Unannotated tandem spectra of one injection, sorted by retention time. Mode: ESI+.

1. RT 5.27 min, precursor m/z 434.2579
{"peaks": [[121.0644, 3], [133.0841, 3], [145.0640, 2], [165.0911, 7], [177.1048, 3], [199.1265, 2], [221.1372, 3], [243.1547, 2], [253.1459, 2], [259.0892, 2], [276.1740, 2], [277.2106, 2], [280.2571, 2], [287.1468, 3], [298.2557, 2], [304.1899, 2], [326.2703, 2], [326.7102, 2], [327.2608, 2], [345.1848, 2], [351.1344, 2], [358.1311, 2], [367.1978, 4], [369.1506, 3], [371.7455, 2], [377.0559, 2], [387.1489, 2], [399.2031, 2], [414.3097, 3], [421.3528, 2], [423.2677, 4], [423.7686, 3], [425.7313, 2], [431.2477, 6], [432.7534, 2], [434.2556, 100]]}

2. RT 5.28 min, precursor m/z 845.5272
{"peaks": [[121.0630, 3], [128.0412, 3], [147.1255, 3], [149.0923, 3], [202.9893, 3], [220.1346, 4], [226.9606, 6], [277.2201, 3], [278.2284, 3], [434.9836, 3], [444.9314, 3], [455.0383, 3], [483.0041, 2], [505.1215, 3], [509.1777, 2], [510.8587, 3], [581.2813, 3], [600.7943, 3], [610.2560, 3], [612.1996, 3], [643.9896, 4], [713.7219, 3], [767.2535, 3], [776.3210, 3], [787.9148, 2], [804.3232, 2], [808.0151, 2], [813.6066, 3], [841.5698, 5], [842.5748, 2], [842.6255, 3], [843.8460, 2], [845.5203, 100]]}

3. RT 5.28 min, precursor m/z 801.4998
{"peaks": [[136.0795, 3], [255.1543, 5], [265.1727, 3], [298.8506, 5], [357.1505, 3], [434.8799, 4], [486.1804, 4], [486.2726, 5], [487.0497, 4], [501.1172, 3], [609.7645, 4], [615.3898, 4], [645.7939, 4], [659.3480, 5], [667.0668, 4], [667.2416, 4], [668.8877, 4], [690.3567, 4], [698.0020, 4], [713.1637, 3], [741.3616, 4], [749.9483, 4], [754.9272, 5], [761.5858, 5], [797.5692, 3], [798.5501, 3], [801.4977, 100]]}

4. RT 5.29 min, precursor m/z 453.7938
{"peaks": [[121.0659, 67], [128.9843, 65], [166.0941, 74], [168.1075, 53], [176.0699, 51], [187.0966, 60], [188.1025, 50], [209.1142, 59], [213.1193, 56], [223.1628, 59], [227.1256, 55], [233.0637, 55], [257.1324, 51], [306.1577, 73], [329.1754, 51], [340.2661, 58], [348.2161, 55], [352.1266, 51], [367.1359, 60], [369.1369, 100], [369.2746, 50], [371.1635, 86], [389.2221, 65], [389.7205, 62], [390.2235, 62], [397.0269, 62], [403.2214, 50], [409.2464, 88], [418.1723, 58], [419.2189, 54], [419.8304, 62], [435.2660, 62], [435.3033, 62], [445.2675, 62], [451.2358, 79], [452.1982, 60]]}

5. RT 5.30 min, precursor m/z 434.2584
{"peaks": [[91.0638, 3], [133.0897, 3], [134.9374, 2], [148.0832, 3], [153.0798, 2], [182.0299, 3], [199.0867, 3], [209.1143, 3], [222.1325, 3], [232.1283, 4], [233.1784, 3], [236.1335, 3], [243.1269, 3], [253.1461, 2], [262.1030, 3], [276.1547, 3], [287.1392, 2], [299.1915, 3], [309.1706, 3], [314.1704, 2], [326.2705, 6], [348.2275, 3], [351.1304, 2], [351.1565, 3], [367.2030, 5], [385.2390, 3], [419.3577, 4], [423.2653, 2], [423.7464, 4], [424.2688, 3], [425.1897, 2], [425.7603, 2], [431.2482, 5], [431.7449, 10], [432.2561, 4], [434.2567, 100]]}

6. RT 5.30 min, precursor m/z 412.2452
{"peaks": [[122.0703, 4], [133.0814, 3], [165.0943, 3], [177.1115, 3], [188.0999, 3], [207.0988, 4], [209.1115, 3], [211.1222, 3], [216.9455, 3], [221.9427, 3], [226.9518, 3], [234.8874, 3], [237.1224, 3], [277.1043, 3], [277.2083, 4], [283.1802, 4], [293.1872, 3], [296.1938, 6], [297.1673, 4], [304.6971, 5], [316.8500, 3], [334.9075, 3], [346.8843, 3], [348.3649, 3], [351.1304, 3], [356.1830, 4], [357.8226, 3], [367.1285, 3], [371.1620, 7], [385.2250, 4], [397.9001, 3], [409.2350, 4], [409.7378, 12], [410.2314, 3], [410.7296, 3], [412.2422, 100]]}

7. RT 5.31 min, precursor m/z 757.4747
{"peaks": [[142.0120, 2], [226.9518, 2], [277.2169, 2], [311.2458, 2], [354.2213, 2], [354.2475, 2], [434.2827, 2], [441.2989, 2], [443.7612, 2], [456.7681, 3], [464.2336, 2], [493.2672, 2], [507.2578, 2], [545.2465, 2], [554.8619, 3], [576.2113, 2], [580.3512, 2], [637.7325, 2], [686.7172, 3], [692.8852, 2], [713.4246, 2], [730.5961, 2], [753.5359, 1], [754.5071, 1], [754.6797, 1], [755.5035, 2], [755.7591, 2], [757.4704, 100]]}

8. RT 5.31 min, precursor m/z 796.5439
{"peaks": [[119.0504, 26], [121.0609, 12], [133.0844, 10], [159.1194, 10], [165.0892, 10], [177.1119, 11], [207.1361, 13], [214.1142, 11], [233.1873, 15], [234.2046, 11], [245.0890, 11], [247.1967, 9], [277.2199, 22], [279.1256, 11], [288.9328, 12], [299.1812, 11], [303.2397, 14], [305.2532, 9], [309.1799, 12], [321.2439, 10], [405.1342, 9], [547.3585, 9], [596.3928, 11], [605.8787, 10], [626.8528, 14], [666.1628, 13], [693.8390, 10], [694.2689, 11], [715.4567, 10], [716.3514, 14], [729.1389, 9], [734.7279, 9], [775.0024, 10], [779.4918, 9], [792.7159, 9], [796.5414, 100]]}

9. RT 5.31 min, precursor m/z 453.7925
{"peaks": [[121.0697, 30], [129.0839, 33], [133.0844, 59], [155.0951, 44], [166.0895, 36], [178.1306, 41], [184.1088, 34], [188.0999, 36], [199.1261, 28], [221.1452, 35], [232.1320, 100], [233.1850, 29], [235.1315, 28], [254.1382, 31], [266.1720, 36], [277.2236, 31], [289.1866, 28], [342.1964, 36], [348.7216, 29], [357.1791, 35], [387.2181, 32], [387.7391, 30], [389.2121, 78], [389.7172, 85], [426.1053, 35], [428.2032, 29], [431.8143, 30], [442.8016, 40], [443.3169, 28], [445.2858, 65], [445.7717, 65], [446.2791, 55], [447.1173, 32]]}

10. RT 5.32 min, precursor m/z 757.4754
{"peaks": [[215.9178, 1], [341.2105, 1], [698.2919, 1], [736.4965, 1], [753.5172, 3], [754.5197, 2], [755.5261, 1], [757.4708, 100]]}

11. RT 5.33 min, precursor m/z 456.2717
{"peaks": [[132.0768, 4], [144.0949, 3], [189.9194, 3], [210.1172, 3], [214.1143, 3], [220.0876, 3], [220.1437, 3], [233.1893, 3], [236.1575, 3], [237.8739, 3], [240.1199, 4], [240.9101, 3], [274.1373, 3], [282.9693, 3], [298.1700, 3], [372.3946, 3], [376.1525, 3], [389.2166, 7], [389.2770, 3], [389.7258, 4], [406.3811, 3], [426.7178, 3], [432.2571, 3], [434.1999, 3], [441.8850, 3], [445.2770, 4], [446.7682, 3], [450.0724, 3], [453.2692, 9], [453.7889, 11], [454.2726, 4], [454.7585, 3], [456.2679, 100]]}

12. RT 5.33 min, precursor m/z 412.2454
{"peaks": [[119.0482, 2], [119.9293, 2], [133.0865, 2], [137.0635, 2], [147.0774, 1], [152.0621, 2], [177.1059, 2], [179.9602, 1], [199.1261, 2], [200.8965, 2], [233.1824, 1], [240.1107, 2], [251.1362, 2], [265.1470, 2], [276.9487, 2], [303.1116, 2], [323.1803, 2], [329.1035, 2], [329.2154, 1], [335.1206, 1], [341.1898, 2], [344.9189, 2], [345.6993, 2], [356.2320, 2], [359.2078, 2], [368.9499, 2], [371.1628, 2], [375.1981, 2], [375.6702, 2], [376.2876, 2], [385.1649, 2], [396.3336, 2], [409.2366, 3], [409.7373, 5], [410.2370, 3], [412.2423, 100]]}

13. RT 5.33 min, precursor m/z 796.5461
{"peaks": [[121.0675, 9], [128.1067, 5], [131.0700, 6], [133.0895, 7], [135.0785, 5], [145.0665, 6], [147.0798, 6], [163.1083, 5], [177.1201, 6], [178.9045, 6], [179.1149, 9], [186.1343, 7], [191.1160, 5], [193.1199, 6], [211.1344, 6], [221.1459, 5], [233.1895, 16], [234.1901, 14], [273.9791, 5], [275.7444, 5], [277.2161, 15], [278.2171, 9], [288.9193, 5], [313.1729, 5], [390.1021, 5], [416.1483, 6], [528.2651, 5], [551.5152, 6], [644.3438, 5], [666.0295, 6], [722.5547, 5], [756.0548, 6], [779.5077, 4], [780.5172, 4], [783.7479, 5], [796.5425, 100]]}

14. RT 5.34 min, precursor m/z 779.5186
{"peaks": [[131.0723, 10], [133.0914, 22], [134.0189, 11], [148.0856, 10], [149.0924, 9], [158.9628, 17], [163.1014, 10], [173.1012, 10], [177.1108, 27], [179.1192, 12], [192.1172, 12], [234.1898, 12], [266.1721, 10], [277.2176, 13], [292.2475, 11], [305.1837, 10], [307.1897, 12], [309.1934, 10], [321.1191, 10], [353.2197, 10], [389.1985, 11], [398.2608, 10], [480.2834, 10], [543.3897, 10], [556.2084, 10], [573.3534, 10], [595.6398, 11], [601.1754, 10], [608.6499, 10], [621.2449, 10], [648.4272, 10], [667.3972, 11], [713.4500, 17], [716.9163, 10], [776.4279, 15], [779.5191, 100]]}

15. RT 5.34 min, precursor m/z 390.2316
{"peaks": [[133.0861, 7], [150.0295, 3], [157.1000, 3], [166.0932, 3], [188.0235, 5], [197.1567, 3], [204.0854, 3], [213.0875, 3], [215.0881, 3], [216.0904, 3], [233.0730, 4], [234.8905, 3], [256.9124, 3], [270.9731, 3], [275.8898, 4], [287.1764, 3], [306.9944, 3], [308.1672, 3], [309.1882, 4], [313.1729, 4], [315.0989, 3], [315.1978, 3], [349.1780, 5], [357.1529, 3], [359.2019, 3], [365.2244, 3], [365.7305, 4], [366.2102, 3], [371.0785, 3], [371.1590, 3], [373.0440, 3], [387.2183, 3], [387.7169, 4], [388.2269, 4], [388.7196, 3], [390.2295, 100]]}

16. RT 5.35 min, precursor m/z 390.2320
{"peaks": [[79.9342, 4], [111.0421, 4], [133.0874, 5], [137.0774, 4], [149.0217, 6], [149.0414, 4], [155.0610, 4], [160.0598, 4], [165.0943, 3], [167.0332, 3], [168.1067, 4], [215.0822, 3], [230.1078, 3], [235.1315, 3], [256.0740, 4], [262.1190, 5], [273.1331, 3], [276.9254, 4], [285.8692, 4], [291.1887, 3], [295.9129, 4], [314.1739, 4], [318.9436, 4], [321.1119, 3], [326.1386, 3], [357.1942, 4], [362.2636, 3], [367.1895, 4], [382.1825, 4], [387.2159, 6], [387.7221, 17], [387.8959, 3], [388.2307, 4], [388.7195, 4], [390.2302, 100]]}

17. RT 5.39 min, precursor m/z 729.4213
{"peaks": [[121.0630, 4], [130.1646, 4], [201.0938, 5], [203.1424, 4], [244.9455, 5], [245.1823, 4], [265.1565, 6], [277.2167, 4], [313.2924, 4], [313.7857, 4], [314.2724, 4], [344.8816, 4], [371.1507, 2], [387.2178, 4], [413.2096, 4], [453.1552, 4], [520.9709, 4], [543.9224, 4], [545.1996, 4], [549.4739, 4], [552.7632, 4], [596.7180, 4], [603.2748, 4], [623.1703, 4], [669.3200, 4], [685.3758, 11], [686.3834, 3], [727.5109, 4], [729.4152, 100]]}

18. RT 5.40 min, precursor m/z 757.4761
{"peaks": [[753.5192, 2], [754.5218, 1], [757.4714, 100]]}

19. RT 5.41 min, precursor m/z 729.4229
{"peaks": [[158.9612, 4], [177.1093, 6], [217.1153, 5], [233.0697, 6], [235.1343, 5], [260.0895, 5], [271.1563, 5], [273.1196, 4], [277.0955, 5], [277.2166, 5], [363.1426, 6], [365.7262, 5], [385.2229, 6], [387.0845, 5], [387.2255, 7], [405.1699, 7], [408.1800, 5], [415.1253, 4], [421.2383, 7], [455.1612, 5], [456.3934, 5], [500.3154, 5], [509.2988, 5], [524.1509, 5], [568.7203, 5], [584.2455, 5], [609.0125, 6], [625.2402, 6], [636.7672, 5], [649.9679, 5], [655.7600, 5], [671.0974, 5], [685.3830, 8], [686.3932, 5], [694.2053, 5], [729.4199, 100]]}

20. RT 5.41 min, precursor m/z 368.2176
{"peaks": [[122.0658, 5], [135.1154, 5], [145.0495, 5], [153.0526, 6], [165.0856, 6], [177.0563, 4], [177.1119, 6], [184.1113, 7], [188.0205, 6], [193.0643, 5], [209.0537, 5], [216.0930, 5], [229.1064, 5], [233.0699, 6], [243.8906, 6], [250.1150, 5], [252.9337, 4], [265.1646, 4], [270.0759, 4], [277.0941, 5], [283.1515, 6], [296.2174, 4], [301.2188, 5], [303.1424, 6], [322.1288, 5], [329.6557, 4], [334.1153, 5], [343.6949, 9], [345.2068, 9], [349.8334, 6], [356.3893, 7], [365.2093, 12], [365.7131, 26], [366.2116, 17], [366.2681, 5], [368.2166, 100]]}

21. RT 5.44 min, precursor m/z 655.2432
{"peaks": [[136.9748, 9], [226.9477, 8], [244.0368, 9], [252.8388, 10], [255.0970, 8], [391.2069, 8], [410.1849, 8], [420.8054, 9], [491.2179, 9], [494.3945, 8], [499.9460, 10], [506.2358, 12], [507.2080, 19], [509.2194, 11], [519.1929, 8], [520.1971, 9], [523.2141, 23], [524.2034, 8], [524.2483, 11], [525.1995, 19], [533.2314, 8], [539.2354, 12], [541.2314, 14], [551.2256, 18], [552.2473, 9], [559.8231, 11], [567.2216, 14], [568.2298, 42], [568.2933, 8], [575.1746, 9], [583.2790, 10], [583.3668, 9], [595.2099, 11], [597.2382, 8], [611.2687, 8], [655.2397, 100]]}

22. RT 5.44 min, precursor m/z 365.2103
{"peaks": [[139.0745, 8], [147.0748, 7], [152.0595, 6], [163.0319, 6], [195.1273, 8], [196.0876, 8], [215.0628, 11], [219.0993, 7], [224.1151, 8], [233.0710, 12], [243.0988, 7], [244.0741, 7], [251.1201, 8], [256.1439, 9], [263.1251, 10], [289.2607, 11], [299.1744, 10], [301.2499, 11], [305.1556, 6], [321.1259, 13], [322.8544, 7], [327.2052, 7], [329.1573, 8], [331.1824, 7], [343.1944, 10], [343.6924, 7], [352.7392, 6], [362.1762, 7], [363.1413, 6], [363.2462, 11], [365.2094, 100]]}

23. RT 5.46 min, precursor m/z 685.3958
{"peaks": [[233.0641, 4], [234.0766, 4], [260.0897, 4], [277.0956, 4], [337.2148, 4], [349.9787, 4], [421.2221, 5], [465.2598, 3], [486.8565, 3], [498.4343, 4], [500.7921, 4], [527.9445, 4], [540.0768, 3], [553.2407, 4], [553.2875, 3], [586.2390, 4], [597.3257, 7], [599.2976, 4], [603.4060, 3], [625.3944, 4], [633.8530, 3], [641.3569, 12], [642.3512, 9], [643.3433, 4], [666.4193, 3], [679.7510, 4], [682.3413, 3], [683.2165, 4], [683.7420, 4], [685.3910, 100]]}

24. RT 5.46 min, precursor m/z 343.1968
{"peaks": [[131.1109, 4], [137.0494, 5], [144.0638, 5], [152.0620, 9], [174.0660, 5], [181.0403, 4], [181.0831, 5], [188.9250, 4], [189.0453, 3], [221.8654, 4], [233.0668, 8], [234.0674, 4], [240.1043, 4], [259.0824, 4], [260.0897, 4], [277.0959, 3], [281.0940, 6], [287.1390, 4], [295.1527, 4], [315.1375, 5], [321.1937, 5], [321.6969, 6], [321.7290, 4], [325.2010, 4], [327.1888, 5], [333.1666, 5], [335.1239, 4], [337.6938, 5], [341.1220, 4], [341.2801, 5], [343.1959, 100]]}

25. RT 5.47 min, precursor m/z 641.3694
{"peaks": [[145.0232, 4], [172.0448, 3], [189.0344, 4], [233.0661, 3], [234.0766, 3], [245.9870, 3], [278.8395, 3], [293.8280, 3], [299.0709, 3], [301.1740, 3], [321.0939, 3], [337.2258, 4], [348.9853, 3], [358.2442, 4], [371.1705, 4], [405.9957, 4], [438.1065, 3], [443.7483, 3], [444.2054, 3], [445.2799, 4], [477.1651, 3], [504.7906, 3], [521.2073, 3], [532.8626, 4], [534.4718, 4], [553.2921, 3], [554.0134, 3], [562.0811, 3], [595.7510, 4], [597.3254, 6], [598.3212, 3], [612.2981, 3], [639.3666, 3], [641.3624, 100]]}

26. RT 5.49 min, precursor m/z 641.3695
{"peaks": [[207.0645, 4], [209.1201, 4], [222.1028, 3], [233.0670, 3], [234.0676, 3], [243.0711, 3], [277.2236, 3], [286.0375, 4], [291.1190, 3], [321.1191, 4], [329.1540, 3], [360.1984, 4], [366.1569, 4], [422.2156, 3], [432.9276, 4], [434.8388, 3], [445.2131, 4], [446.1921, 3], [479.3678, 3], [488.1092, 3], [510.2566, 3], [516.2579, 3], [529.1117, 4], [529.2399, 3], [530.8711, 3], [538.2565, 3], [554.0513, 4], [567.2270, 5], [581.2339, 3], [581.3874, 3], [581.8914, 5], [597.3329, 6], [615.3656, 4], [639.2212, 3], [639.4406, 4], [641.3654, 100]]}

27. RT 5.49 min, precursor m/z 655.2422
{"peaks": [[271.1435, 7], [294.9244, 6], [310.1478, 8], [355.1360, 8], [440.1505, 6], [448.2333, 6], [451.1962, 6], [458.6843, 7], [465.2333, 13], [495.2442, 12], [496.2275, 7], [505.2246, 10], [507.2130, 6], [509.2091, 9], [510.2341, 7], [516.2307, 7], [517.2315, 8], [518.1982, 10], [522.2375, 7], [523.1998, 18], [525.2148, 21], [526.2281, 10], [533.2108, 12], [540.2312, 10], [550.2102, 8], [551.2300, 23], [553.2075, 27], [554.2194, 7], [558.2285, 7], [565.2497, 6], [568.2339, 34], [569.2309, 14], [575.1370, 7], [613.2051, 7], [640.2532, 6], [655.2408, 100]]}

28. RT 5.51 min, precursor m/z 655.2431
{"peaks": [[187.0342, 7], [251.0448, 8], [272.9359, 7], [289.2104, 7], [375.1920, 7], [387.1438, 7], [436.0017, 8], [477.1960, 7], [488.2544, 10], [495.1788, 8], [495.8167, 7], [497.2192, 12], [505.1802, 9], [509.2159, 8], [510.2342, 9], [523.1920, 31], [525.2081, 10], [539.2213, 17], [539.3006, 8], [540.2363, 8], [541.2368, 9], [550.2106, 11], [551.2261, 7], [552.2178, 7], [553.2033, 28], [554.2137, 17], [567.2271, 9], [568.2391, 50], [569.2356, 18], [570.2331, 10], [585.9891, 7], [586.7939, 7], [595.2122, 9], [596.2273, 8], [609.0183, 7], [655.2364, 100]]}

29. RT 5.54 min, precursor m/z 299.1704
{"peaks": [[138.0414, 8], [146.0725, 10], [146.8963, 10], [152.0546, 15], [153.0600, 14], [154.0021, 9], [161.0482, 11], [161.0710, 10], [163.0065, 11], [163.0291, 9], [171.0282, 12], [175.1469, 9], [183.0732, 11], [189.0466, 9], [207.0472, 10], [210.8648, 11], [217.8932, 10], [223.0945, 9], [233.0655, 12], [235.2076, 8], [237.8891, 9], [245.2322, 9], [251.0698, 10], [257.2530, 6], [259.2975, 13], [263.2265, 10], [267.2022, 10], [277.2765, 11], [278.1454, 11], [282.2798, 9], [290.0060, 10], [297.1466, 8], [299.1687, 100]]}

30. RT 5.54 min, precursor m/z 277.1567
{"peaks": [[126.0448, 5], [145.0233, 6], [174.0660, 6], [189.0454, 7], [204.1137, 5], [205.8661, 5], [208.0622, 4], [216.9395, 5], [217.1887, 4], [222.1234, 5], [233.0743, 7], [234.0675, 5], [236.1548, 5], [237.0671, 4], [244.2390, 5], [250.0743, 4], [251.0761, 4], [253.1016, 4], [269.1479, 5], [277.1551, 100]]}

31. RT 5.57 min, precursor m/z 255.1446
{"peaks": [[84.9610, 14], [100.9313, 6], [111.1154, 7], [145.0151, 15], [149.9708, 10], [151.0133, 7], [153.1289, 6], [154.0069, 7], [163.0242, 7], [165.1632, 10], [175.0572, 9], [176.0646, 9], [189.0383, 12], [190.0536, 8], [195.1384, 7], [195.9148, 6], [198.0068, 10], [207.1759, 7], [213.1860, 6], [215.0498, 6], [217.1915, 6], [219.2113, 6], [219.8068, 7], [232.7811, 12], [233.0698, 19], [233.1284, 24], [237.2325, 8], [241.1322, 7], [251.1012, 9], [253.1584, 8], [253.2059, 8], [255.1410, 100]]}

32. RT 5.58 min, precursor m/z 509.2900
{"peaks": [[130.1600, 4], [162.0904, 5], [162.9352, 4], [194.9997, 5], [222.8654, 5], [242.2894, 4], [258.8616, 5], [259.1210, 4], [277.1536, 13], [307.1473, 4], [313.2714, 5], [319.1814, 4], [324.3579, 4], [327.9991, 4], [330.1364, 4], [350.8428, 4], [381.1011, 4], [393.2998, 4], [406.1920, 5], [408.1759, 5], [413.0718, 7], [419.0638, 5], [423.9384, 4], [431.0944, 6], [441.2221, 4], [443.0942, 5], [443.2102, 5], [450.0210, 4], [460.2065, 4], [465.2538, 9], [467.1317, 4], [479.0534, 4], [507.2033, 6], [507.2652, 65], [507.3929, 4], [509.2882, 100]]}

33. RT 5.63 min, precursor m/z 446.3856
{"peaks": [[98.0332, 3], [131.0744, 5], [156.0756, 6], [165.0967, 3], [171.0619, 3], [177.1066, 3], [186.0851, 5], [201.0712, 3], [202.9579, 3], [211.9226, 3], [215.0929, 3], [217.0918, 3], [278.7563, 4], [285.2500, 3], [315.1800, 9], [322.2537, 4], [337.1603, 9], [343.8289, 3], [347.2361, 3], [354.2396, 3], [363.2601, 3], [365.1449, 11], [365.1858, 3], [366.1435, 3], [368.7849, 3], [377.1929, 5], [378.1966, 3], [380.2080, 4], [383.1602, 3], [389.2646, 3], [405.1665, 3], [407.3158, 3], [427.2999, 9], [428.3082, 8], [430.1693, 3], [446.3828, 100]]}

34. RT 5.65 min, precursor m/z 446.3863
{"peaks": [[133.0643, 1], [177.1066, 1], [209.1121, 1], [242.1068, 1], [313.1655, 1], [315.1805, 2], [337.1745, 1], [365.1465, 2], [366.1531, 1], [371.1647, 1], [380.1810, 1], [383.1545, 4], [384.1597, 1], [385.8286, 1], [387.1315, 1], [397.2318, 1], [400.7194, 1], [403.1589, 1], [403.1973, 1], [403.6730, 1], [405.1961, 1], [406.1711, 2], [415.0280, 1], [415.2632, 1], [419.1759, 1], [420.1747, 1], [424.1808, 1], [426.0803, 1], [426.1419, 1], [427.3034, 2], [427.3482, 1], [443.2787, 1], [444.1653, 1], [444.3324, 1], [444.3773, 1], [446.3841, 100]]}

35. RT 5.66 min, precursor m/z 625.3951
{"peaks": [[167.1488, 8], [171.0568, 8], [246.9586, 10], [262.9927, 7], [280.0538, 7], [332.8941, 10], [339.0079, 7], [340.9271, 11], [371.1746, 18], [381.9293, 7], [401.1657, 7], [414.8618, 7], [424.8897, 8], [447.1968, 9], [467.8593, 7], [472.7971, 8], [516.8770, 9], [529.0927, 8], [540.2546, 7], [541.2242, 8], [545.0973, 7], [551.2574, 10], [554.1256, 8], [560.1198, 7], [565.1190, 7], [568.2174, 11], [577.0901, 7], [589.2689, 8], [598.8005, 9], [622.2708, 9], [623.2697, 8], [625.3941, 100]]}

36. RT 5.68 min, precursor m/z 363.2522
{"peaks": [[162.9684, 8], [167.1412, 7], [178.9682, 6], [208.9013, 7], [251.1644, 6], [263.0735, 7], [265.2213, 7], [279.9173, 7], [281.1941, 6], [284.0548, 7], [284.8436, 8], [286.3055, 11], [287.3022, 8], [291.1493, 9], [292.9110, 6], [301.2638, 6], [305.0687, 9], [307.0778, 6], [321.9539, 6], [325.1603, 7], [327.1960, 6], [331.9435, 6], [344.0653, 8], [361.1770, 6], [361.2340, 14], [361.2943, 8], [363.2499, 100]]}

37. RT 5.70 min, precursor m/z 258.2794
{"peaks": [[125.0901, 6], [127.1486, 6], [130.9605, 6], [132.1086, 6], [137.1332, 6], [145.1238, 5], [152.1012, 5], [162.9679, 7], [163.1487, 5], [179.1226, 6], [180.9599, 6], [183.0649, 8], [189.1602, 5], [197.9676, 6], [206.1774, 5], [207.1301, 7], [215.9818, 8], [221.2314, 8], [222.1767, 5], [233.1699, 6], [240.2604, 6], [241.9674, 5], [244.9329, 7], [246.1554, 8], [256.2598, 10], [258.2783, 100]]}

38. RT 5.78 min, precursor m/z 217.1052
{"peaks": [[128.9527, 8], [138.9595, 6], [144.0256, 7], [151.1480, 8], [163.1133, 11], [172.1049, 9], [173.1063, 8], [176.0938, 8], [183.0893, 8], [183.1243, 6], [189.0782, 8], [197.1035, 11], [201.1334, 7], [212.0283, 8], [214.9245, 7], [215.0354, 7], [215.0935, 6], [217.1039, 100]]}

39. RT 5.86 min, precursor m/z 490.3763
{"peaks": [[97.1015, 8], [183.0678, 8], [235.1345, 7], [243.1486, 8], [252.1425, 16], [253.0574, 10], [275.1596, 7], [287.9896, 7], [288.9346, 12], [313.2736, 9], [329.9451, 8], [331.1138, 8], [331.2851, 18], [353.1470, 9], [364.1335, 8], [365.1458, 52], [366.1487, 13], [367.1390, 11], [371.1455, 12], [383.1557, 27], [384.2122, 8], [401.1644, 14], [406.1676, 46], [407.1766, 12], [408.1726, 12], [411.1370, 7], [419.1768, 17], [420.1813, 7], [424.1821, 21], [431.6612, 8], [433.1448, 8], [435.4779, 7], [442.1884, 20], [448.2163, 7], [471.3342, 7], [490.3715, 100]]}

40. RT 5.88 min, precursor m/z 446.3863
{"peaks": [[138.0227, 4], [144.0375, 4], [162.1083, 5], [175.1311, 4], [175.1522, 5], [186.8980, 5], [226.9487, 4], [237.0856, 4], [257.9533, 5], [292.1691, 4], [293.1735, 4], [313.0707, 4], [313.3102, 4], [320.0927, 4], [320.1924, 5], [365.0607, 5], [365.1431, 34], [365.1862, 4], [371.1537, 5], [372.1564, 5], [374.6562, 5], [381.0200, 4], [382.1458, 5], [383.1551, 20], [384.1455, 4], [391.1088, 4], [394.6750, 5], [401.1623, 15], [404.1729, 4], [406.1660, 8], [411.1411, 4], [419.1803, 8], [424.1939, 6], [442.1852, 4], [443.2892, 5], [446.3842, 100]]}

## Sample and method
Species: Cyanobacteria
Instrument: maXis
Preparation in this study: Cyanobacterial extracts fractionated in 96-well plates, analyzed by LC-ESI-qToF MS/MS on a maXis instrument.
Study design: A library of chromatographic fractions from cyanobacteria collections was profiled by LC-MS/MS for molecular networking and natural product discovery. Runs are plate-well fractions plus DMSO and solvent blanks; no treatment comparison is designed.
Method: LC-ESI-qToF MS/MS, maXis
Dataset: Cyanobacteria
MassIVE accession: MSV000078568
